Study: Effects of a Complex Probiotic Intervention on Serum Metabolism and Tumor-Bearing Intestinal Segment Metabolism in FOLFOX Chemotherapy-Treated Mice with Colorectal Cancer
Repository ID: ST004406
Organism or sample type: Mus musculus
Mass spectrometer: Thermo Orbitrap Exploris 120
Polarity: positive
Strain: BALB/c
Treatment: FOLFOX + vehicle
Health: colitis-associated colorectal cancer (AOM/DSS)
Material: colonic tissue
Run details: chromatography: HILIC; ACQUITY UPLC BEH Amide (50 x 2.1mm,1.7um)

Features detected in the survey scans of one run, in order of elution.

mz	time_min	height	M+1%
347.193	4.30	1.0e6	-
414.210	4.30	5.0e5	48
360.140	4.30	4.0e5	-
480.280	4.31	9.2e5	53
422.766	4.31	5.3e5	46
324.059	4.31	4.5e5	-
216.927	4.31	2.2e5	-
404.213	4.32	5.7e5	-
200.953	4.32	5.0e5	-
273.037	4.32	2.7e5	-
315.700	4.32	2.4e5	-
574.809	4.33	8.6e5	61
204.134	4.33	7.9e5	-
264.145	4.33	4.8e5	29
313.030	4.33	3.7e5	-
219.005	4.33	3.7e5	-
382.214	4.33	3.6e5	34
346.183	4.33	3.1e5	-
266.159	4.33	2.6e5	-
530.773	4.33	2.5e5	-
332.193	4.34	1.5e6	12
434.261	4.34	4.7e5	-
621.704	4.34	3.9e5	107
405.174	4.34	3.5e5	-
539.291	4.34	3.2e5	58
304.187	4.34	3.1e5	-
261.156	4.35	8.9e5	9
362.203	4.35	7.0e5	14
313.112	4.35	6.7e5	-
388.219	4.35	4.3e5	-
645.383	4.35	3.9e5	103
295.156	4.35	2.6e5	-
461.248	4.35	2.6e5	-
419.189	4.37	4.2e5	-
433.204	4.38	1.4e6	-
262.176	4.38	3.2e5	-
333.177	4.38	2.7e5	-
366.716	4.38	2.2e5	-
147.113	4.39	8.2e5	-
315.203	4.39	7.7e5	15
376.194	4.39	6.7e5	12
389.214	4.39	5.6e5	-
374.190	4.39	3.1e5	33
243.151	4.39	3.1e5	-
747.376	4.39	2.8e5	32
391.182	4.39	2.3e5	-
449.077	4.40	1.1e6	15
457.252	4.40	6.6e5	19
479.788	4.40	5.6e5	43
488.258	4.40	5.6e5	-
390.198	4.40	5.2e5	-
399.145	4.40	5.2e5	32
690.597	4.40	4.0e5	-
465.051	4.40	3.6e5	-
690.848	4.40	2.8e5	-
772.376	4.40	2.2e5	-
541.298	4.41	1.0e6	26
305.001	4.41	7.9e5	-
276.155	4.41	7.2e5	-
320.975	4.41	5.4e5	-
372.242	4.41	4.5e5	-
223.082	4.41	4.3e5	-
285.155	4.41	4.2e5	24
405.198	4.41	3.9e5	-
201.111	4.41	3.3e5	-
351.662	4.41	3.3e5	-
283.019	4.42	3.0e6	7
247.094	4.42	2.9e6	11
261.037	4.42	1.1e6	8
243.026	4.42	9.9e5	8
278.063	4.42	8.3e5	-
225.016	4.42	7.6e5	-
521.067	4.42	7.5e5	-
298.993	4.42	6.3e5	-
543.049	4.42	5.0e5	-
127.039	4.42	3.2e5	-
315.080	4.42	3.2e5	-
170.058	4.42	2.3e5	-
718.379	4.44	1.2e6	99
329.716	4.44	1.0e6	32
419.225	4.44	5.6e5	-
402.979	4.44	4.6e5	-
489.231	4.44	3.3e5	42
207.005	4.44	3.0e5	-
286.158	4.44	2.6e5	-
664.172	4.44	2.6e5	-
346.690	4.45	2.4e5	45
235.071	4.46	6.9e5	10
584.133	4.47	3.6e5	-
881.903	4.47	3.6e5	-
291.659	4.47	3.6e5	-
470.200	4.47	3.1e5	-
456.236	4.47	2.5e5	50
373.208	4.47	2.4e5	-
314.668	4.47	2.3e5	-
293.098	4.48	1.1e6	13
402.056	4.48	7.2e5	10
386.222	4.48	5.2e5	-
244.165	4.48	4.4e5	10
426.246	4.48	3.5e5	-
882.104	4.48	3.3e5	-
881.703	4.48	3.2e5	-
393.721	4.48	3.2e5	-
424.038	4.48	3.1e5	-
433.216	4.48	2.8e5	-
279.150	4.48	2.6e5	-
420.895	4.48	2.3e5	70
882.305	4.48	2.2e5	-
287.189	4.49	1.1e6	28
517.742	4.49	4.2e5	49
898.919	4.50	8.6e5	83
338.076	4.50	6.1e5	-
531.323	4.50	4.4e5	81
301.187	4.50	3.1e5	-
302.164	4.52	2.1e6	26
373.232	4.52	1.7e6	40
283.045	4.52	1.6e6	-
304.161	4.52	1.5e6	12
164.008	4.52	1.3e6	-
235.092	4.52	9.1e5	10
305.027	4.52	7.7e5	-
498.254	4.52	6.7e5	54
488.258	4.52	4.6e5	21
220.003	4.52	3.5e5	-
424.065	4.52	3.4e5	-
179.982	4.52	3.0e5	-
406.146	4.52	2.7e5	-
283.967	4.52	2.7e5	-
491.755	4.52	2.4e5	50
868.493	4.53	2.5e6	-
867.691	4.53	1.6e6	75
605.310	4.53	1.2e6	70
1084.864	4.53	5.3e5	-
1084.613	4.53	4.1e5	102
1085.364	4.53	2.9e5	-
185.990	4.53	2.6e5	-
401.918	4.53	2.3e5	-
299.970	4.53	2.3e5	-
1019.121	4.54	2.8e5	-
1019.264	4.54	2.3e5	-
1018.977	4.54	2.3e5	-
290.100	4.55	1.4e6	8
350.066	4.55	5.1e5	13
556.138	4.55	4.5e5	25
675.007	4.55	4.4e5	94
287.177	4.55	4.2e5	30
478.920	4.55	4.1e5	74
307.083	4.56	3.7e5	-
754.179	4.56	3.0e5	-
669.079	4.56	2.5e5	-
681.048	4.57	8.2e5	83
635.141	4.57	6.7e5	26
276.155	4.57	5.6e5	-
262.153	4.57	2.7e5	-
671.044	4.58	1.1e6	93
463.587	4.58	1.1e6	59
703.007	4.58	9.1e5	-
695.049	4.58	5.1e5	-
601.335	4.58	3.6e5	26
678.891	4.58	2.9e5	50
433.562	4.58	2.8e5	73
686.691	4.59	7.9e5	150
455.241	4.59	3.3e5	-
936.474	4.59	2.9e5	-
724.071	4.59	2.9e5	-
457.258	4.59	2.7e5	-
288.148	4.59	2.7e5	-
1114.175	4.59	2.5e5	-
884.434	4.59	2.3e5	-
252.639	4.59	2.2e5	-
637.312	4.61	2.7e6	99
315.700	4.61	2.1e6	29
263.053	4.61	9.6e5	-
893.792	4.61	9.0e5	-
1045.531	4.61	5.7e5	90
323.697	4.61	5.3e5	-
663.885	4.61	4.4e5	76
347.074	4.61	4.4e5	-
273.174	4.61	4.2e5	-
98.985	4.61	3.2e5	-
1005.877	4.61	2.5e5	-
548.080	4.62	2.5e6	85
344.211	4.62	2.3e6	39
548.833	4.62	1.1e6	-
86.096	4.62	5.2e5	-
754.410	4.62	5.2e5	-
1114.460	4.62	4.1e5	-
325.092	4.62	3.5e5	-
1114.748	4.62	3.4e5	-
1010.014	4.62	3.3e5	106
214.640	4.62	2.4e5	-
286.087	4.63	1.5e6	12
548.249	4.63	8.6e5	49
348.680	4.63	7.2e5	-
596.309	4.63	4.2e5	-
730.773	4.63	4.0e5	-
908.469	4.63	3.5e5	-
1114.319	4.63	3.4e5	-
366.053	4.63	3.3e5	-
908.220	4.63	3.2e5	-
